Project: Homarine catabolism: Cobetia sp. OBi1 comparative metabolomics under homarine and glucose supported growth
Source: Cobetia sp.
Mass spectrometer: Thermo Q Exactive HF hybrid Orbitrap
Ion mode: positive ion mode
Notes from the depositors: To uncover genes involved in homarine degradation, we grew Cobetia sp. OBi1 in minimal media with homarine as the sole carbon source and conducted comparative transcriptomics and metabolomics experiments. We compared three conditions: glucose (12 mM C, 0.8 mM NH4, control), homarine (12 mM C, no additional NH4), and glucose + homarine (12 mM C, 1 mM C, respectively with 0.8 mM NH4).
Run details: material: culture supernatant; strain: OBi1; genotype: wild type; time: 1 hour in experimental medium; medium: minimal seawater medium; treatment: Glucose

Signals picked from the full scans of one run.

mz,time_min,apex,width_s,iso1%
316.212,1.74,6.0e4,24,-
241.086,1.74,5.6e4,9,-
280.169,1.74,5.5e4,7,-
276.181,1.74,5.4e4,12,-
252.102,1.74,5.1e4,18,-
282.192,1.74,4.8e4,13,-
298.144,1.74,4.7e4,4,-
436.343,1.74,4.6e4,28,-
254.139,1.74,4.6e4,15,-
221.118,1.74,4.5e4,9,-
318.228,1.74,4.3e4,18,-
234.149,1.74,4.2e4,8,-
294.192,1.74,4.2e4,15,-
232.191,1.74,3.8e4,6,-
205.123,1.74,3.8e4,12,-
208.155,1.75,1.5e5,6,-
286.165,1.75,1.3e5,8,-
169.123,1.75,1.3e5,11,-
151.112,1.75,1.0e5,15,-
173.165,1.75,8.3e4,7,-
290.233,1.75,7.7e4,9,-
281.196,1.75,7.2e4,8,-
222.149,1.75,7.1e4,15,-
260.151,1.75,7.0e4,25,-
288.181,1.75,6.8e4,25,-
210.186,1.75,6.0e4,9,-
170.027,1.75,5.4e4,12,-
201.091,1.75,5.2e4,11,-
248.128,1.75,5.2e4,21,-
177.091,1.75,4.4e4,12,-
280.155,1.75,4.1e4,16,-
275.143,1.77,1.4e5,8,-
123.117,1.77,1.3e5,13,-
212.074,1.77,1.1e5,18,-
208.134,1.77,8.1e4,18,-
124.113,1.77,7.9e4,8,-
179.107,1.77,7.3e4,17,-
226.181,1.77,7.1e4,23,-
266.139,1.77,6.7e4,20,-
169.134,1.77,6.7e4,14,-
189.091,1.77,5.3e4,10,-
164.107,1.77,5.3e4,9,-
93.071,1.77,5.0e4,26,-
175.076,1.77,4.6e4,6,-
285.181,1.77,4.4e4,14,-
131.107,1.77,4.2e4,4,-
294.207,1.77,4.2e4,7,-
252.160,1.77,3.9e4,16,-
153.091,1.79,1.6e5,15,-
179.128,1.79,1.6e5,6,-
218.139,1.79,1.2e5,9,-
89.072,1.79,1.2e5,7,-
241.228,1.79,1.1e5,10,-
197.118,1.79,1.1e5,16,-
476.307,1.79,1.1e5,11,-
189.103,1.79,1.0e5,8,-
150.092,1.79,9.3e4,16,-
240.144,1.79,9.1e4,6,-
250.053,1.79,8.8e4,8,-
137.096,1.79,8.7e4,25,-
318.192,1.79,7.3e4,16,-
288.290,1.79,6.8e4,68,-
173.118,1.79,6.7e4,13,-
172.146,1.79,6.3e4,8,-
292.212,1.79,6.0e4,6,-
391.332,1.79,5.6e4,6,-
189.113,1.79,5.1e4,6,-
72.045,1.79,4.6e4,13,-
236.129,1.79,4.4e4,19,-
388.212,1.79,3.8e4,16,-
126.103,1.79,3.8e4,12,-
119.086,1.80,8.6e4,28,-
166.144,1.80,8.2e4,6,-
190.123,1.80,7.6e4,15,-
267.181,1.80,7.0e4,10,-
226.165,1.80,6.1e4,4,-
347.181,1.80,5.4e4,12,-
273.181,1.80,4.9e4,6,-
98.061,1.80,4.8e4,10,-
270.191,1.80,4.5e4,7,-
238.129,1.80,4.3e4,7,-
352.233,1.80,3.6e4,11,-
250.087,1.82,7.1e4,12,-
265.165,1.82,5.8e4,6,-
206.118,1.82,5.3e4,17,-
252.145,1.82,5.1e4,4,-
300.170,1.82,5.0e4,11,-
99.092,1.82,4.4e4,14,-
181.086,1.82,4.2e4,13,-
183.525,1.82,4.1e4,10,-
306.228,1.82,4.0e4,9,-
263.083,1.82,3.9e4,8,-
346.175,1.83,1.3e5,16,-
260.186,1.83,1.2e5,13,-
226.200,1.83,1.1e5,15,-
220.134,1.83,8.1e4,26,-
157.170,1.83,7.1e4,102,-
209.100,1.83,6.3e4,9,-
105.075,1.83,5.2e4,96,-
227.859,1.83,5.0e4,12,-
290.160,1.83,4.7e4,9,-
136.103,1.83,4.2e4,4,-
187.076,1.85,1.4e5,8,-
229.228,1.85,1.4e5,9,-
141.091,1.85,1.2e5,8,-
145.134,1.85,1.1e5,8,-
230.187,1.85,1.1e5,10,-
196.118,1.85,9.2e4,4,-
190.144,1.85,8.9e4,6,-
210.149,1.85,8.4e4,9,-
178.123,1.85,7.2e4,18,-
238.144,1.85,6.8e4,6,-
81.071,1.85,6.8e4,19,-
229.069,1.85,6.8e4,6,-
204.139,1.85,6.6e4,10,-
201.113,1.85,6.1e4,19,-
158.097,1.85,5.9e4,19,-
218.176,1.85,5.6e4,6,-
127.112,1.85,4.5e4,10,-
254.176,1.85,3.7e4,15,-
242.106,1.85,3.4e4,11,-
214.181,1.86,1.3e5,13,-
237.197,1.86,1.2e5,16,-
159.113,1.86,1.1e5,7,-
275.233,1.86,1.0e5,7,-
254.118,1.86,7.8e4,16,-
179.064,1.86,6.8e4,7,-
262.144,1.86,6.4e4,24,-
196.134,1.86,6.3e4,26,-
286.157,1.86,5.5e4,13,-
122.061,1.86,4.1e4,11,-
347.244,1.88,1.3e5,12,-
133.084,1.88,1.0e5,11,-
243.100,1.88,8.8e4,5,-
152.129,1.88,8.2e4,5,-
165.103,1.88,7.6e4,14,-
340.269,1.88,5.4e4,15,-
276.217,1.88,4.7e4,13,-
154.123,1.89,1.4e5,17,-
520.356,1.89,8.6e4,13,-
301.179,1.89,7.9e4,9,-
327.202,1.89,7.5e4,6,-
174.149,1.89,7.4e4,19,-
240.124,1.89,6.6e4,24,-
278.197,1.89,5.6e4,5,-
188.107,1.89,5.2e4,16,-
254.082,1.89,4.9e4,5,-
103.076,1.89,4.3e4,4,-
134.097,1.89,4.1e4,11,-
181.015,1.89,3.9e4,16,-
195.066,1.91,1.1e5,5,-
317.128,1.91,1.1e5,7,-
536.210,1.91,8.3e4,5,-
291.138,1.91,7.1e4,5,-
348.249,1.91,6.6e4,10,-
304.212,1.91,6.2e4,17,-
253.165,1.91,5.8e4,8,-
303.191,1.91,4.9e4,6,-
320.208,1.91,4.0e4,9,-
229.192,1.91,3.7e4,5,-
222.113,1.92,6.4e4,23,-
312.230,1.92,4.9e4,17,-
299.162,1.92,4.4e4,13,-
148.112,1.92,4.1e4,14,-
82.066,1.92,3.7e4,7,-
298.157,1.94,1.0e5,10,-
125.037,1.94,7.0e4,6,-
182.060,1.94,6.5e4,12,-
199.145,1.94,5.5e4,11,-
144.081,1.94,4.2e4,10,-
104.037,1.94,3.9e4,10,-
190.087,1.94,3.5e4,7,-
125.060,1.95,1.0e5,7,-
196.155,1.95,9.1e4,6,-
121.029,1.95,8.7e4,8,-
112.062,1.95,7.8e4,16,-
229.155,1.95,5.9e4,13,-
473.266,1.95,5.1e4,16,-
193.134,1.95,4.1e4,6,-
226.165,1.95,3.7e4,6,-
286.213,1.95,3.6e4,5,-
209.139,1.97,1.6e5,8,-
161.060,1.97,5.3e4,11,-
171.102,1.98,1.3e5,8,-
206.045,1.98,8.9e4,7,-
192.102,1.98,4.9e4,27,-
199.097,1.98,4.2e4,23,-
122.072,1.98,4.1e4,15,-
125.097,2.00,1.6e5,8,-
171.092,2.00,1.1e5,10,-
149.096,2.00,7.5e4,23,-
150.086,2.00,5.9e4,14,-
234.170,2.00,5.1e4,10,-
213.037,2.00,4.4e4,6,-
136.022,2.00,3.8e4,18,-
285.147,2.00,3.7e4,13,-
151.092,2.01,1.6e5,9,-
121.102,2.01,6.9e4,31,-
371.328,2.01,3.7e4,12,-
195.088,2.01,3.4e4,9,-
